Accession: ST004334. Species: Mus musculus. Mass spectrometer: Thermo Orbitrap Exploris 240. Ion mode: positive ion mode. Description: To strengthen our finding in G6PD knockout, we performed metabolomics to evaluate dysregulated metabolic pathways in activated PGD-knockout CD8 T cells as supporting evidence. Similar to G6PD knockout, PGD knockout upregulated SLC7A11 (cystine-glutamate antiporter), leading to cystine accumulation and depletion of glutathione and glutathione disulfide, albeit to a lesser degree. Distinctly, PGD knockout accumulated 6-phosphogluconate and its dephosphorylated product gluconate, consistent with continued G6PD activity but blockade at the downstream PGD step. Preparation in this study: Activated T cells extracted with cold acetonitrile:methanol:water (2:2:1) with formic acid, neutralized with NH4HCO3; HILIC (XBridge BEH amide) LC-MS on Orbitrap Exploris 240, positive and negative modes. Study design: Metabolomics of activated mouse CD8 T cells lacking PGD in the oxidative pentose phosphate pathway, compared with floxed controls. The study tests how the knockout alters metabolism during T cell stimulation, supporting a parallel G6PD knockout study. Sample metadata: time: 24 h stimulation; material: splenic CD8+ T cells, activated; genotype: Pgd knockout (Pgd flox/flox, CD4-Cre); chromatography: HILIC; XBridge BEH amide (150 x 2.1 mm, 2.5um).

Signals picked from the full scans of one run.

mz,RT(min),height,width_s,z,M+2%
673.955,15.76,3.1e6,16,1,-
622.952,15.76,2.9e6,25,-,-
603.932,15.76,2.8e6,21,1,-
649.993,15.76,2.4e6,14,2,-
539.470,15.76,2.2e6,16,-,-
551.451,15.76,1.6e6,20,-,-
633.454,15.76,1.3e6,17,-,-
469.936,15.76,1.2e6,25,-,-
925.024,15.76,1.2e6,15,1,-
890.943,15.76,1.1e6,17,-,-
703.477,15.76,1.1e6,15,-,-
660.965,15.76,1.0e6,23,-,-
832.901,15.76,7.6e5,22,-,-
268.998,15.77,2.0e8,25,-,-
433.005,15.77,6.1e7,22,-,-
351.002,15.77,6.0e7,24,1,2
515.008,15.77,4.1e7,20,1,3
597.011,15.77,2.2e7,18,1,3
702.976,15.77,1.2e7,17,1,4
526.989,15.77,7.2e6,15,1,-
761.018,15.77,6.1e6,15,1,5
784.979,15.77,6.1e6,17,1,4
579.971,15.77,5.8e6,16,1,-
567.990,15.77,5.7e6,15,1,-
485.987,15.77,5.0e6,15,1,-
608.992,15.77,3.5e6,15,1,-
540.949,15.77,3.5e6,26,1,-
661.974,15.77,3.2e6,15,1,-
808.940,15.77,2.9e6,20,1,-
714.956,15.77,2.6e6,16,1,-
866.982,15.77,2.5e6,15,-,-
685.935,15.77,2.4e6,20,-,-
527.490,15.77,2.1e6,15,2,-
498.469,15.77,1.9e6,18,-,-
743.977,15.77,1.8e6,14,1,-
568.491,15.77,1.8e6,15,2,-
444.985,15.77,1.7e6,16,-,-
796.959,15.77,1.6e6,16,1,-
690.995,15.77,1.5e6,15,1,-
621.473,15.77,1.5e6,16,-,-
